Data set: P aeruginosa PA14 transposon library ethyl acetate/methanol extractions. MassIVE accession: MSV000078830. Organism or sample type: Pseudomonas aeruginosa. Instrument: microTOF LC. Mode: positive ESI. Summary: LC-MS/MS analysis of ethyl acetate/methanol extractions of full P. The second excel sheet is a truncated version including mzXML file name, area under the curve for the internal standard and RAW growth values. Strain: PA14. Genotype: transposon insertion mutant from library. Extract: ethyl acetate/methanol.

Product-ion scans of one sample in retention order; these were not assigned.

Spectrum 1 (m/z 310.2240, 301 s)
212.108:11 210.092:23 198.089:19 186.087:22 185.089:15 184.077:15 175.064:11 172.077:53 160.078:15 159.068:100

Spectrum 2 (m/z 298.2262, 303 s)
199.098:4 198.094:12 186.090:29 185.083:75 184.077:100 173.082:8 172.077:45 168.083:11 160.072:4 159.069:52

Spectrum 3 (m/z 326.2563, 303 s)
324.234:100 199.097:13 198.094:67 186.097:11 185.084:18 184.077:38 183.070:16 173.083:30 172.077:75 159.071:36

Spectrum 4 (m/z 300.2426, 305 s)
298.218:100 198.090:6 186.090:23 185.084:27 184.077:48 173.082:15 172.077:66 168.083:6 160.073:17 159.069:94

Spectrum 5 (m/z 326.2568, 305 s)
324.231:100 199.097:18 198.092:28 186.087:7 185.081:13 184.075:22 173.082:13 172.075:58 160.076:13 159.068:45

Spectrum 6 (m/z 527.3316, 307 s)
525.287:8 382.269:29 381.264:98 358.188:10 357.189:100 212.134:10 211.130:65 187.056:10 183.100:6 169.047:6

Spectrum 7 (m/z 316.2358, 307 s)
314.211:96 188.069:29 186.092:46 175.063:59 173.080:14 172.079:34 162.056:37 159.068:100 158.062:21 146.060:26

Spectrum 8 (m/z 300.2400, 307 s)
298.218:100 281.695:5 186.086:9 185.079:27 184.076:30 173.081:18 172.078:26 168.083:8 160.073:7 159.069:47

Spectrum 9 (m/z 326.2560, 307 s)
324.232:100 224.099:8 212.107:6 199.099:10 198.090:26 185.082:10 184.076:21 173.080:11 172.076:65 159.068:25

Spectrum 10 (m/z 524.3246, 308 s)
382.268:12 381.261:100 357.190:59 331.152:8 329.153:10 269.107:12 229.146:8 227.106:7 211.133:75 171.142:17

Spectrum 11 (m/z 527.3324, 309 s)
383.259:5 382.257:16 381.260:100 358.198:7 357.189:84 229.135:5 211.132:96 187.063:5 169.050:10 85.029:5

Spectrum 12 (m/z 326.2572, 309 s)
324.233:100 200.104:11 199.099:11 198.090:62 185.086:19 184.079:14 173.079:24 172.076:98 160.075:14 159.068:25

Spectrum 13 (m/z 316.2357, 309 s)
314.211:100 216.109:14 189.078:39 188.069:25 176.071:16 175.064:61 172.077:21 162.064:17 159.069:42 146.057:19

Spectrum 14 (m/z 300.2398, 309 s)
298.217:100 198.092:13 186.057:9 185.083:26 184.078:34 172.076:27 168.073:9 160.076:13 159.065:39 130.071:10

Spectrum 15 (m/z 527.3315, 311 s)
423.235:5 382.271:19 381.261:100 358.198:24 357.189:92 212.132:8 211.133:86 191.028:5 187.056:5 169.047:10

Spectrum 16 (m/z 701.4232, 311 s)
699.394:100 555.357:25 553.330:19 503.249:39 409.298:50 408.285:26 407.279:58 316.108:28 315.109:99 211.133:31

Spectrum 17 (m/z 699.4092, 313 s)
555.350:13 553.340:31 503.238:21 409.286:42 408.284:27 407.277:100 357.192:17 333.112:20 315.110:75 211.132:40

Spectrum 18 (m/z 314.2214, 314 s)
312.208:79 203.026:51 198.088:44 189.075:66 188.078:40 186.077:40 184.071:88 175.060:93 172.076:51 159.065:100

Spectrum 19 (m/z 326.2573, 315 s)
324.237:53 199.102:17 198.092:28 186.093:17 185.085:8 184.079:15 173.083:15 172.079:100 160.076:13 159.070:29

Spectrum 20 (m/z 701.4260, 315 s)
699.408:40 556.358:19 555.355:27 554.333:15 553.335:23 503.247:21 409.297:90 407.281:31 316.110:24 315.107:100

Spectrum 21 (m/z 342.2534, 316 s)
298.215:18 216.101:21 196.084:17 186.090:24 184.075:25 175.065:33 172.078:55 162.060:23 160.078:28 159.069:100

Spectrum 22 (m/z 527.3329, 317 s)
382.268:20 381.265:91 358.195:18 357.192:74 263.120:4 229.147:4 212.134:6 211.133:100 187.061:6 169.047:8

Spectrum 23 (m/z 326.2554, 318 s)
324.232:100 223.101:14 212.110:15 210.097:35 198.095:23 186.065:22 185.095:18 173.083:17 172.084:31 159.070:64

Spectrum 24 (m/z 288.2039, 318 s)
286.185:91 200.072:25 188.072:19 186.058:48 176.070:18 175.064:100 174.068:11 159.072:11 147.077:10 130.062:23

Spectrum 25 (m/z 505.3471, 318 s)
172.145:4 171.141:46 154.133:10 153.130:100 135.120:34 109.102:4 107.087:4 97.069:5 93.075:4 83.088:3

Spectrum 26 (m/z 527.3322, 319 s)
382.266:18 381.261:100 359.199:4 358.194:16 357.189:77 212.134:7 211.131:62 187.058:18 183.100:6 169.050:8

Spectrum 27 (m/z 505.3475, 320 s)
199.175:4 189.148:7 172.142:5 171.141:45 154.130:6 153.128:100 135.118:34 97.067:5 85.035:5 83.089:5

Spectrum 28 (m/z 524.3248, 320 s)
382.267:18 381.261:100 357.193:90 287.124:10 249.778:6 211.131:61 187.059:10 177.108:6 153.132:6 85.032:7

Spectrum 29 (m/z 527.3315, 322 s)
515.670:4 382.259:16 381.262:100 358.187:10 357.189:45 212.135:6 211.129:41 187.055:5 169.052:4 153.125:4

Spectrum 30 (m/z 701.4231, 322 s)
556.345:16 555.479:12 555.344:24 504.256:21 503.251:39 410.289:18 409.287:84 315.106:100 239.163:22 211.120:16

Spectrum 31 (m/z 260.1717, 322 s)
258.145:15 216.099:16 189.072:10 188.071:16 186.053:17 176.071:35 175.059:100 147.070:28 146.061:38 120.085:20

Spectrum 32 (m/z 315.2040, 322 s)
296.334:28 272.201:34 227.096:22 215.060:19 189.075:19 188.080:48 186.052:58 175.064:100 146.061:22 120.043:39

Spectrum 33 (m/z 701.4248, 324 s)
555.355:25 503.247:18 411.311:7 410.298:13 409.292:91 333.110:11 316.108:10 315.109:100 239.159:8 211.130:10

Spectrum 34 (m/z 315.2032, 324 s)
313.221:36 312.240:42 296.324:64 245.146:43 230.114:39 200.071:62 188.071:95 185.085:33 175.063:100 174.051:38

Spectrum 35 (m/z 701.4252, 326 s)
556.355:9 555.349:49 531.273:8 503.249:25 410.299:17 409.292:90 357.193:11 333.115:26 315.109:100 211.132:23

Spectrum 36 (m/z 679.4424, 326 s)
293.127:15 257.097:15 239.093:21 199.170:90 181.160:88 171.139:100 163.148:35 153.129:58 147.064:29 129.057:17

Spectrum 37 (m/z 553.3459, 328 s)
410.294:12 409.294:43 408.277:21 407.275:100 385.224:17 383.209:13 358.203:12 357.196:75 213.187:10 211.130:32

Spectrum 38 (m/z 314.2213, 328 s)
312.194:100 296.331:77 189.079:65 188.069:64 187.069:43 186.057:64 179.074:43 175.064:41 174.057:48 170.096:49

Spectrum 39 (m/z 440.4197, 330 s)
440.417:12 437.251:6 341.329:19 340.321:100 301.294:9 300.294:9 283.265:34 211.079:6 102.096:9 85.070:7

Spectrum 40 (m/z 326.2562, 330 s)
253.126:23 252.131:26 237.079:24 198.092:24 186.088:65 185.086:100 184.076:38 172.075:54 168.082:31 159.068:80

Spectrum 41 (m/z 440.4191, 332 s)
440.416:22 384.337:9 341.324:9 340.321:100 300.294:22 285.259:7 284.264:12 283.263:54 239.234:8 86.067:9

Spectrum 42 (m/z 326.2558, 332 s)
324.230:31 198.089:30 193.034:24 186.091:31 185.081:35 184.077:30 173.085:30 172.064:20 159.069:100 146.032:17

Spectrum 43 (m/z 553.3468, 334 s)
409.294:42 408.283:14 407.279:100 385.212:14 358.193:16 357.190:71 301.095:14 239.162:15 211.130:83 169.048:15

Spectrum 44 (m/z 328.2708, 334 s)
328.268:100 326.369:10 326.246:95 242.151:7 198.089:6 186.093:13 184.075:11 173.081:6 172.073:9 159.068:26

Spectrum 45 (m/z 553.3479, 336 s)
409.289:23 408.283:26 407.277:95 358.201:16 357.189:100 212.138:10 211.132:57 203.017:4 187.054:6 169.045:8

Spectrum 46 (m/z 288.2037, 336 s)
286.185:66 230.017:15 218.110:16 188.074:45 187.880:16 186.056:61 176.065:19 175.063:100 146.068:33 145.055:16

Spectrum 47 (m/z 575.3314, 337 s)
381.192:4 380.181:13 379.170:100 347.058:6 314.208:7 247.046:4 233.115:6 159.114:7 145.047:7 104.988:5

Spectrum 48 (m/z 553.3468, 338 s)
409.296:83 408.281:23 407.278:58 385.216:19 383.199:19 358.191:16 357.188:100 237.148:13 211.133:34 187.064:18

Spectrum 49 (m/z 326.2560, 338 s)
299.084:20 245.105:29 185.084:100 184.071:90 182.105:19 172.077:64 165.062:21 159.071:91 153.133:21 140.982:21

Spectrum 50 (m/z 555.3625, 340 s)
553.336:57 410.288:26 409.287:100 407.270:38 383.192:15 358.191:45 357.185:86 239.164:29 212.135:25 211.132:58

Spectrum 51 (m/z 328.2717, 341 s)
326.250:100 221.113:11 214.117:11 186.092:13 185.076:24 184.070:10 172.073:44 159.068:40 115.020:13 95.053:18

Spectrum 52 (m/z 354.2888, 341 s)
352.263:88 325.320:25 256.164:26 228.134:25 200.102:28 173.092:26 172.074:100 171.111:24 159.073:27 157.022:17

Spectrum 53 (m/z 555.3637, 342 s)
553.335:9 410.300:11 409.410:9 409.293:100 385.219:35 359.196:11 357.192:67 239.163:21 211.130:47 187.060:23

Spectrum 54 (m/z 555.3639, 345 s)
553.335:9 410.295:26 409.296:100 385.230:15 358.195:9 357.190:96 239.166:44 212.130:9 211.133:80 187.057:14

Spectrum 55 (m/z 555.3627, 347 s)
411.220:18 410.296:23 409.297:82 385.218:29 357.190:95 240.152:10 239.164:34 211.133:100 187.057:22 169.042:15

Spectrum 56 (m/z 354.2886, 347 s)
352.266:60 283.314:19 268.168:22 242.157:24 200.112:36 186.093:30 185.077:21 172.077:100 159.071:43 158.962:22

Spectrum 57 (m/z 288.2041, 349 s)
286.186:71 201.081:21 200.067:22 196.075:18 189.074:44 188.070:41 186.059:100 175.064:57 147.065:52 146.062:35

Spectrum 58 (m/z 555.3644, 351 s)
410.298:24 409.292:100 385.220:24 358.189:15 357.188:69 240.166:4 239.161:20 211.132:57 187.058:7 169.047:4

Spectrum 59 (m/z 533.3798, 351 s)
199.168:51 182.162:17 181.161:100 171.140:70 163.148:69 153.129:95 135.119:44 109.103:13 107.086:20 97.075:13

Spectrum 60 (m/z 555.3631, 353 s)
410.297:21 409.290:100 385.216:11 358.192:11 357.190:89 341.357:11 340.322:20 239.162:16 211.130:32 155.135:12
